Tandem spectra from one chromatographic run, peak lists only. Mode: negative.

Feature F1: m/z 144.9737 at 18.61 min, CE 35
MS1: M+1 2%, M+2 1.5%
56.9942 <100>
60.9915 <15>
99.0410 <5>
100.9839 <21>

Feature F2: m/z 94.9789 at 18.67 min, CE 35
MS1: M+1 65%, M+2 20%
76.9683 <100>
94.9789 <82>

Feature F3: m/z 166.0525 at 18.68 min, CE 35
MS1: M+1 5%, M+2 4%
56.9941 <5>
60.9915 <16>
68.9941 <18>
79.9556 <34>
80.9635 <3>
96.9865 <1>
122.9657 <50>
123.0011 <1>
140.9762 <27>
166.0525 <100>

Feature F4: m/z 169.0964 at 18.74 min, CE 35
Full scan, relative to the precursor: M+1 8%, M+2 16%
71.0124 <8>
125.0953 <23>
142.1216 <11>
169.0965 <100>

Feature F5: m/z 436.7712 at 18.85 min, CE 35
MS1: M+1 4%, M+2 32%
72.9681 <3>
236.8597 <100>
254.8708 <3>

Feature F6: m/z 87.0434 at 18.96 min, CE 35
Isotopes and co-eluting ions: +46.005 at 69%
53.9198 <4>
70.0357 <4>
72.8883 <4>
77.9684 <4>
87.0435 <100>

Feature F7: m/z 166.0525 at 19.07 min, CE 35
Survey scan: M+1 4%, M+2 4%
60.9915 <2>
68.9941 <22>
79.9557 <32>
80.9635 <3>
107.0861 <1>
122.0310 <1>
122.9658 <8>
140.9765 <3>
150.0072 <1>
166.0525 <100>

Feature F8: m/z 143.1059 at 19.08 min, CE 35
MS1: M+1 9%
60.0073 <1>
66.9327 <1>
69.0527 <1>
78.9983 <2>
83.0487 <1>
97.8990 <1>
99.0430 <2>
143.1059 <100>

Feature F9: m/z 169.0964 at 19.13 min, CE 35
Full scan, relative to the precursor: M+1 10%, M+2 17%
70.0931 <6>
125.0955 <26>
169.0966 <100>

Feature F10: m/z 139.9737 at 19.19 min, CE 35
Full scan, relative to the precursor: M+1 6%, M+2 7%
56.9942 <7>
60.0397 <3>
60.9915 <65>
72.9680 <14>
74.9921 <7>
78.9570 <6>
81.8893 <4>
95.9839 <100>
113.9863 <4>
116.8491 <4>
139.9744 <4>

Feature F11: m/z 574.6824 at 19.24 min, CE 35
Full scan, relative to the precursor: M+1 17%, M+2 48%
60.9915 <5>
72.9679 <8>
91.0903 <5>
102.8872 <5>
116.9581 <8>
236.8598 <100>
336.8088 <6>
374.7712 <16>

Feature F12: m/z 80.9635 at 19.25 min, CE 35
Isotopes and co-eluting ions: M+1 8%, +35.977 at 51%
60.1879 <3>
62.7098 <3>
80.9635 <100>

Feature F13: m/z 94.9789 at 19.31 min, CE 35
76.9683 <100>
94.9789 <82>

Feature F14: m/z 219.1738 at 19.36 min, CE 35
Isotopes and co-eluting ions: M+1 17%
60.9914 <2>
219.1739 <100>

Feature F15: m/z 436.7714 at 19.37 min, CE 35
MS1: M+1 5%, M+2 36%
72.9681 <4>
236.8597 <100>
254.8707 <4>

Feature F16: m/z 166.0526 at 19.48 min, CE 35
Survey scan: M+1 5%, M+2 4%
68.9941 <15>
79.9557 <36>
79.9760 <1>
80.9636 <3>
122.0309 <1>
166.0526 <100>

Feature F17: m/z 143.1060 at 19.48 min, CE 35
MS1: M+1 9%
78.9984 <3>
99.0434 <2>
99.9240 <5>
143.1059 <100>

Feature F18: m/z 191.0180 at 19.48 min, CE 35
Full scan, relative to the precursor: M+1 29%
78.9575 <100>
87.0074 <56>
111.0075 <79>

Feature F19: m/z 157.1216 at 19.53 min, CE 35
60.9915 <3>
74.9921 <47>
75.9929 <7>
90.9697 <6>
113.0590 <4>
138.9396 <3>
157.1217 <100>

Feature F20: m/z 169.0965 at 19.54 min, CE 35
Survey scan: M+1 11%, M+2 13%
71.0124 <7>
95.9979 <6>
111.9267 <5>
125.0954 <14>
142.1222 <12>
154.9395 <7>
169.0965 <100>

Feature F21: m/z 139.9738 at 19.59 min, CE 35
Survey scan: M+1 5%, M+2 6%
60.9915 <71>
72.9681 <17>
74.9925 <10>
78.9577 <25>
95.9840 <100>
99.8638 <9>
135.9535 <9>

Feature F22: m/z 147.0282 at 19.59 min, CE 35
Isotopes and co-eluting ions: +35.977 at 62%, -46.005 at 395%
55.1474 <24>
61.1565 <26>
61.9666 <30>
64.2251 <27>
67.4816 <28>
72.6753 <34>
79.9503 <33>
83.1348 <35>
91.2446 <100>
92.2410 <38>
105.6363 <30>
110.5543 <34>
133.7903 <31>

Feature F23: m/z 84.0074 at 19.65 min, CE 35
56.4800 <85>
59.1563 <80>
80.4407 <100>

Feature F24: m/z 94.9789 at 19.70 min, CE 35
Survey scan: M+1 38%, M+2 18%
76.9683 <100>
94.9789 <80>

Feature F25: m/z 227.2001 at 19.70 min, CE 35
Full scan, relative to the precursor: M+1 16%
61.8405 <7>
64.6197 <6>
67.7916 <7>
72.7691 <7>
88.0323 <8>
90.3127 <7>
120.2042 <7>
126.1455 <7>
148.3398 <7>
227.2001 <100>

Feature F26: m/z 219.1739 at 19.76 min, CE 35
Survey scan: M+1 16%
60.9916 <1>
219.1740 <100>

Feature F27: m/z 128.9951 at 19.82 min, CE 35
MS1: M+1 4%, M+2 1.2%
58.9922 <74>
59.0123 <6>
68.9941 <81>
85.0278 <16>
87.9885 <4>
103.0800 <4>
128.9951 <100>

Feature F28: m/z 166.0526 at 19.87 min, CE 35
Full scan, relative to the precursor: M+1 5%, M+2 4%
68.9941 <14>
79.9556 <37>
80.9634 <3>
122.9657 <1>
140.9760 <1>
166.0525 <100>

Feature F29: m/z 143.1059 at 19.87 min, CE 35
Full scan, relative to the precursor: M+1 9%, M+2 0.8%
78.9983 <3>
99.9240 <5>
108.1383 <1>
143.1059 <100>

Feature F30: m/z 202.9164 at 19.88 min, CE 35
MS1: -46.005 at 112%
56.9942 <100>
59.9837 <16>
72.9680 <9>
98.1190 <4>
114.9631 <25>
120.9704 <8>

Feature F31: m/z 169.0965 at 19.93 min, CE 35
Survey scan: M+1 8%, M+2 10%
71.0126 <4>
125.0959 <9>
169.0963 <100>

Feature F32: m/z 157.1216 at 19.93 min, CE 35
60.9915 <3>
62.0494 <2>
74.9921 <60>
75.9928 <10>
80.1157 <2>
90.9696 <25>
102.0542 <2>
113.0591 <6>
153.1998 <2>
157.1216 <100>

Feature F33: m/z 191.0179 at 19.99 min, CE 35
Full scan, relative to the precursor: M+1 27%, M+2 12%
71.0342 <18>
78.9573 <90>
82.0565 <19>
85.0275 <28>
87.0072 <100>
111.0071 <64>
176.1648 <23>

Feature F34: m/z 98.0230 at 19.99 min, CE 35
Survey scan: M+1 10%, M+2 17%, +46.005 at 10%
53.5257 <3>
60.9917 <4>
68.9938 <4>
98.0230 <100>

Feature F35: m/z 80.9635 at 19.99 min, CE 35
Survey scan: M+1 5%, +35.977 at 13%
75.8762 <3>
80.9634 <100>

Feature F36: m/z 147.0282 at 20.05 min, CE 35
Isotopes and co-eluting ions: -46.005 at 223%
54.1323 <33>
65.4166 <39>
91.2431 <63>
119.9577 <43>
125.6571 <46>
147.0277 <100>

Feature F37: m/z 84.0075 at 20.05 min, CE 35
52.9345 <100>
54.5188 <98>
60.5177 <85>
63.6818 <93>

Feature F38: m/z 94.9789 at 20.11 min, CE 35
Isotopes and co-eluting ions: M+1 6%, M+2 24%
58.9703 <2>
76.9683 <100>
94.9789 <80>

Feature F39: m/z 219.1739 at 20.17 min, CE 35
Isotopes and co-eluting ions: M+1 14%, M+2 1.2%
78.9575 <1>
94.9914 <1>
219.1740 <100>

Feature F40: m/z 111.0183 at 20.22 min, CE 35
58.9162 <19>
60.1577 <19>
65.6134 <25>
88.0839 <24>
91.2417 <31>
111.0182 <100>

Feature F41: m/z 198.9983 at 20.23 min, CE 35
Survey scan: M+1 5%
58.9923 <17>
60.9916 <10>
68.9941 <23>
78.9574 <5>
128.9951 <100>
146.9856 <15>
154.9583 <9>

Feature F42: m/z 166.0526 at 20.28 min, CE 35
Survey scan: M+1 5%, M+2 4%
60.9914 <1>
68.9941 <11>
79.9556 <40>
79.9758 <1>
80.9635 <3>
122.9658 <5>
140.9761 <2>
166.0525 <100>

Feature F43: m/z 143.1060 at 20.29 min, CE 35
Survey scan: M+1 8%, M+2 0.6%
59.0121 <2>
76.9897 <11>
78.9983 <3>
99.0434 <2>
99.0801 <2>
99.9239 <6>
139.0615 <1>
143.1059 <100>

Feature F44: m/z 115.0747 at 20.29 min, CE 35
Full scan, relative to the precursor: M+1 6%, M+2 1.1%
59.0122 <3>
68.9941 <7>
71.0122 <39>
71.0486 <10>
74.9920 <6>
87.0548 <3>
98.0227 <4>
115.0747 <100>

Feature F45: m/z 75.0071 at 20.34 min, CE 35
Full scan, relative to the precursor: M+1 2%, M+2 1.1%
56.6343 <2>
58.4910 <2>
62.4353 <2>
65.0486 <2>
72.3361 <2>
72.9913 <5>
73.0276 <3>
73.4767 <2>
75.0071 <100>

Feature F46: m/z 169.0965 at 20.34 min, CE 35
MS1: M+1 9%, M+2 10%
63.0019 <5>
78.0317 <5>
94.9915 <9>
125.0957 <14>
142.1221 <10>
169.0964 <100>

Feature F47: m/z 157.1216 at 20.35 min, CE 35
74.9921 <22>
75.9929 <5>
78.9574 <4>
90.9696 <100>
113.0591 <4>
133.0165 <2>
157.1216 <77>

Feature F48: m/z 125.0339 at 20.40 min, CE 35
60.3810 <47>
61.5831 <44>
65.9969 <72>
99.7587 <59>
125.0333 <100>

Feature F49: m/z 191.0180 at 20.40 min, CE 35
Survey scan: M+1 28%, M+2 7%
85.0280 <24>
87.0070 <75>
111.0069 <100>
164.9378 <43>
168.9594 <41>
185.7986 <20>

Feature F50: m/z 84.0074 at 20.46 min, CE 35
59.9270 <100>
65.6976 <71>

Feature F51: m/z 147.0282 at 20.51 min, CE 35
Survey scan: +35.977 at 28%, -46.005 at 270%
58.0609 <53>
142.8293 <62>
147.0271 <100>

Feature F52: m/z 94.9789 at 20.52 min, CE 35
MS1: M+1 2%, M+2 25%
58.9704 <2>
76.9683 <100>
94.9789 <78>

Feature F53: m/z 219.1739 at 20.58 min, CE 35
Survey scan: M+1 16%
78.9574 <1>
94.9913 <1>
219.1740 <100>

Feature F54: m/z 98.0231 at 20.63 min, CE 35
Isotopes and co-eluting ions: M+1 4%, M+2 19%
62.2992 <4>
63.7765 <4>
67.5132 <4>
69.7454 <4>
77.2489 <4>
98.0229 <100>

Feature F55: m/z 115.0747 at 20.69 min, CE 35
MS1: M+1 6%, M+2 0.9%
68.9942 <6>
71.0122 <40>
71.0487 <9>
74.9924 <11>
87.0549 <3>
99.8930 <3>
115.0747 <100>

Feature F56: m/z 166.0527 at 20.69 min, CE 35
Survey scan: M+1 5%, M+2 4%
60.9914 <1>
68.9941 <9>
79.9556 <35>
80.9635 <3>
122.9659 <5>
140.9763 <2>
166.0525 <100>

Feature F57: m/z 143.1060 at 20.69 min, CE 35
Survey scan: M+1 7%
69.0397 <1>
76.9896 <11>
78.9983 <2>
99.0435 <3>
99.9240 <7>
143.1059 <100>

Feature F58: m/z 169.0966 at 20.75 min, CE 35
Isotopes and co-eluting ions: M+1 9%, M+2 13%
125.0960 <13>
135.9343 <6>
141.0472 <6>
142.1227 <6>
169.0964 <100>

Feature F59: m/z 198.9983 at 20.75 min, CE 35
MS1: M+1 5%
58.9923 <20>
68.9941 <28>
74.9923 <3>
78.9573 <9>
90.9690 <2>
128.9951 <100>
129.0346 <2>
130.9908 <3>
132.9825 <2>
146.9857 <16>
154.9582 <17>

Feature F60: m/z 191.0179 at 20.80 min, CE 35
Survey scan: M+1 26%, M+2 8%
73.0709 <20>
85.0278 <23>
87.0070 <100>
111.0070 <98>
164.9376 <69>
168.9595 <55>

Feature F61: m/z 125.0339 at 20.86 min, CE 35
61.9673 <64>
73.8819 <85>
93.8630 <82>
110.0358 <74>
125.0346 <100>

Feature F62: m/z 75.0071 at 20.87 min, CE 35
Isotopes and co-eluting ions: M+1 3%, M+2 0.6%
55.7167 <2>
72.9916 <3>
75.0070 <100>

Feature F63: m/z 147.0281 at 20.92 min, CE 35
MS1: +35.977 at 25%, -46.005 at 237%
64.1930 <55>
65.1131 <47>
66.6150 <55>
77.6202 <51>
85.0277 <55>
123.5835 <56>
147.0279 <100>

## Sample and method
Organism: Mus musculus
Mass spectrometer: Thermo Q Exactive Orbitrap
Preparation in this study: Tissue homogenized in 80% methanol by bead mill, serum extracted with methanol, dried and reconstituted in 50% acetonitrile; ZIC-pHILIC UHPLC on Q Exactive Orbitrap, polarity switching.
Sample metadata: material: fetal brain; health: diabetic pregnancy (hyperglycemic); treatment: 13C-glucose infusion of dam for 3 hours; time: embryonic day 18; genotype: Akita diabetic dam
Study: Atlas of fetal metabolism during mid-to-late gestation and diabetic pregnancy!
